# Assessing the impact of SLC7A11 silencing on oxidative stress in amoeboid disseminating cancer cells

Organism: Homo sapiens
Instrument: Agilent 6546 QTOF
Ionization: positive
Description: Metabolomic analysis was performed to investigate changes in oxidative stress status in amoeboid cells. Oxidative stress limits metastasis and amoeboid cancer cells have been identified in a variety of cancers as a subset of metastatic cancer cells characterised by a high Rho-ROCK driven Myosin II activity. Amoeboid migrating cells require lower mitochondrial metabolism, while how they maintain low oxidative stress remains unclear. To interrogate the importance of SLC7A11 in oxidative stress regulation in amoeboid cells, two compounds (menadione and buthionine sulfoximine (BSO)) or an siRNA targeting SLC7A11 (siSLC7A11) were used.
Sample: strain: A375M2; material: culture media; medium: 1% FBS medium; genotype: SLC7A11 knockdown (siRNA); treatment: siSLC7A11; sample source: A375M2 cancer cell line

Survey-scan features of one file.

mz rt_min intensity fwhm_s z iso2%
287.084 0.11 6.6e3 5 - -
741.417 0.12 7.9e3 5 - -
428.225 0.12 6.8e3 4 - -
927.664 0.14 5.8e3 6 - -
574.457 0.17 1.5e4 4 1 -
122.070 0.17 1.4e4 4 - -
282.903 0.17 1.2e4 4 - -
339.371 0.19 1.8e4 5 1 -
344.873 0.19 1.6e4 5 - -
328.896 0.19 9.4e3 4 - -
474.830 0.19 9.0e3 5 - -
599.362 0.19 7.0e3 6 1 -
182.961 0.19 5.4e3 5 - -
140.916 0.21 2.3e4 6 - -
110.008 0.21 2.0e4 23 - -
143.996 0.21 1.3e4 15 - -
128.018 0.21 1.1e4 5 - -
162.973 0.21 1.0e4 5 - -
126.967 0.21 7.3e3 13 - -
100.956 0.21 6.8e3 10 - -
214.926 0.22 6.4e3 9 - -
627.647 0.27 9.3e3 20 - -
186.006 0.29 1.0e4 22 - -
140.001 0.32 1.2e4 22 - -
136.930 0.41 3.2e4 8 - -
143.153 0.46 1.5e4 12 - -
204.887 0.47 9.5e3 13 - -
120.935 0.49 2.2e4 7 - -
160.180 0.51 1.9e4 21 1 -
243.897 0.51 5.4e3 31 - -
124.086 0.54 8.8e3 29 - -
101.949 0.62 2.5e4 9 - -
252.863 0.62 9.5e3 14 - -
174.877 0.62 8.1e3 31 - -
320.850 0.62 5.9e3 15 - -
236.898 0.66 3.5e4 38 - -
218.888 0.66 6.8e3 37 - -
298.868 0.67 2.3e4 16 - -
118.946 0.67 8.9e3 22 - -
282.891 0.67 8.1e3 17 - -
117.930 0.69 1.6e4 24 - -
233.890 0.69 6.8e3 19 - -
126.935 0.71 1.5e4 18 - -
109.942 0.71 6.5e3 22 - -
450.807 0.72 7.9e3 29 - -
304.885 0.76 6.3e3 17 - -
380.865 0.77 6.1e3 28 - -
402.856 0.77 5.4e3 9 - -
226.896 0.79 8.6e3 25 - -
218.909 0.79 7.6e3 39 - -
207.922 0.81 1.1e4 25 - -
420.854 0.82 1.1e4 28 - -
255.943 0.82 5.5e3 29 - -
116.940 0.84 3.3e4 46 - -
302.890 0.84 1.9e4 33 - -
214.926 0.84 1.9e4 9 - -
200.937 0.84 6.4e3 42 - -
510.824 0.84 6.1e3 32 - -
396.827 0.86 8.5e3 26 - -
200.928 0.89 2.6e4 23 - -
306.889 0.89 6.8e3 26 - -
596.814 0.89 6.0e3 29 - -
152.907 0.89 5.4e3 27 - -
394.850 0.89 5.4e3 18 - -
215.920 0.89 5.3e3 36 - -
414.838 0.91 2.6e4 27 1 -
314.877 0.91 8.8e3 23 - -
358.880 0.91 8.8e3 27 - -
612.780 0.91 7.5e3 27 - -
788.741 0.91 6.6e3 23 - -
278.905 0.92 1.3e4 24 1 -
228.922 0.92 1.2e4 27 - -
766.763 0.92 8.2e3 33 - -
626.768 0.92 7.7e3 35 - -
398.872 0.94 2.8e4 26 - -
198.917 0.96 1.4e4 25 - -
239.965 0.96 1.1e4 40 - -
764.780 0.96 6.0e3 13 - -
307.884 0.96 5.9e3 16 - -
590.800 0.97 1.9e4 24 - -
176.979 0.97 1.0e4 20 - -
402.858 0.97 5.8e3 21 - -
242.915 0.97 5.4e3 35 - -
574.833 1.02 1.1e4 32 - -
434.843 1.04 1.2e4 36 - -
619.753 1.07 8.3e3 35 - -
443.790 1.07 7.5e3 32 - -
428.826 1.11 2.5e4 38 - -
196.915 1.11 1.3e4 15 - -
427.825 1.11 9.8e3 30 - -
410.816 1.11 7.9e3 38 - -
394.850 1.11 6.6e3 22 - -
211.142 1.11 5.5e3 34 - -
449.807 1.12 5.6e3 28 - -
214.926 1.14 1.8e4 6 - -
610.804 1.16 1.0e4 33 - -
802.730 1.16 5.9e3 33 - -
412.860 1.17 3.4e4 37 1 7
594.838 1.17 7.9e3 23 - -
202.923 1.19 1.1e4 37 - -
124.086 1.19 5.7e3 22 - -
418.877 1.21 8.7e3 23 - -
603.786 1.21 7.4e3 38 - -
604.788 1.22 1.1e4 35 - -
750.795 1.22 6.5e3 45 - -
120.953 1.22 5.7e3 14 - -
121.050 1.24 3.5e4 42 - -
552.855 1.24 2.6e4 86 - -
405.844 1.24 1.6e4 56 - -
786.765 1.24 8.2e3 20 - -
786.776 1.24 6.7e3 9 - -
128.070 1.24 5.4e3 39 - -
946.764 1.26 5.8e3 21 - -
126.054 1.27 1.2e4 108 - -
779.749 1.27 5.8e3 22 - -
103.955 1.29 6.4e3 42 - -
1132.681 1.29 6.0e3 8 - -
795.716 1.29 6.0e3 31 - -
252.142 1.31 1.5e4 108 - -
962.726 1.31 7.4e3 36 - -
1314.659 1.31 5.5e3 14 - -
1102.721 1.32 5.9e3 52 - -
1122.722 1.32 5.8e3 24 - -
1490.613 1.36 6.1e3 25 1 -
406.852 1.36 6.0e3 14 - -
728.817 1.37 9.6e3 55 - -
1468.635 1.39 1.1e4 42 - -
581.807 1.41 2.5e4 38 - -
1109.694 1.42 8.1e3 24 1 -
1446.654 1.42 5.7e3 26 - -
1109.713 1.42 5.4e3 20 1 -
198.961 1.44 2.1e4 18 - -
178.974 1.44 1.3e4 37 - -
1232.745 1.44 5.6e3 24 - -
1254.727 1.46 1.5e4 30 1 -
704.858 1.46 1.1e4 33 - -
1080.741 1.46 8.0e3 35 - -
933.732 1.46 6.3e3 27 - -
726.838 1.47 3.6e4 45 1 16
902.800 1.47 2.6e4 41 1 -
528.896 1.47 2.3e4 32 - -
880.820 1.47 1.1e4 30 - -
1270.693 1.47 1.0e4 30 1 21
1430.689 1.47 7.8e3 31 1 -
551.867 1.49 6.0e3 65 - -
1628.632 1.49 5.6e3 30 - -
757.769 1.51 9.1e3 29 - -
1056.785 1.52 8.8e3 30 - -
742.805 1.54 3.9e4 61 - -
918.768 1.54 2.6e4 51 - -
922.004 1.54 2.4e4 110 - -
1452.669 1.54 1.0e4 36 1 -
904.779 1.54 8.1e3 35 - -
1644.595 1.54 5.8e3 23 - -
904.794 1.54 5.5e3 7 - -
1078.763 1.56 2.5e4 35 1 -
1276.706 1.56 1.7e4 41 1 -
177.974 1.56 1.2e4 42 - -
110.939 1.57 1.1e4 38 - -
1484.602 1.59 5.4e3 44 - -
1080.764 1.61 7.4e3 18 - -
1094.731 1.62 2.2e4 39 - -
140.957 1.64 8.7e3 51 - -
923.007 1.64 5.4e3 75 - -
112.954 1.66 7.1e3 35 - -
1100.744 1.67 2.0e4 50 - -
1292.672 1.67 1.8e4 54 - -
946.774 1.69 6.7e3 6 - -
1116.709 1.74 2.1e4 64 - -
567.846 1.76 9.1e3 79 - -
1308.639 1.77 7.5e3 64 - -
176.979 1.81 3.6e4 8 - -
924.782 1.82 2.1e4 61 - -
748.819 1.84 2.1e4 69 - -
568.846 1.84 7.5e3 80 - -
1490.615 1.87 7.8e3 46 - -
1298.685 1.87 7.5e3 52 - -
582.814 1.87 6.3e3 62 - -
940.747 1.91 2.2e4 79 1 19
1468.651 1.91 5.8e3 7 - -
375.917 1.92 5.4e3 61 - -
1314.653 1.94 9.1e3 55 1 -
372.869 1.96 3.5e4 91 - -
572.858 1.96 2.4e4 83 - -
1122.725 1.97 8.7e3 51 - -
1132.677 1.99 1.2e4 78 - -
1330.619 1.99 6.1e3 53 - -
176.979 2.01 3.0e4 16 - -
392.883 2.01 8.4e3 92 - -
406.852 2.04 2.1e4 57 - -
956.715 2.04 1.3e4 71 1 -
1138.691 2.06 1.2e4 54 1 -
946.762 2.06 8.7e3 55 - -
375.904 2.07 1.2e4 91 - -
356.892 2.07 1.1e4 91 - -
198.961 2.09 1.9e4 22 - -
1154.669 2.09 6.5e3 13 - -
764.785 2.11 2.8e4 65 1 -
946.775 2.16 7.1e3 7 - -
391.883 2.17 8.6e3 89 - -
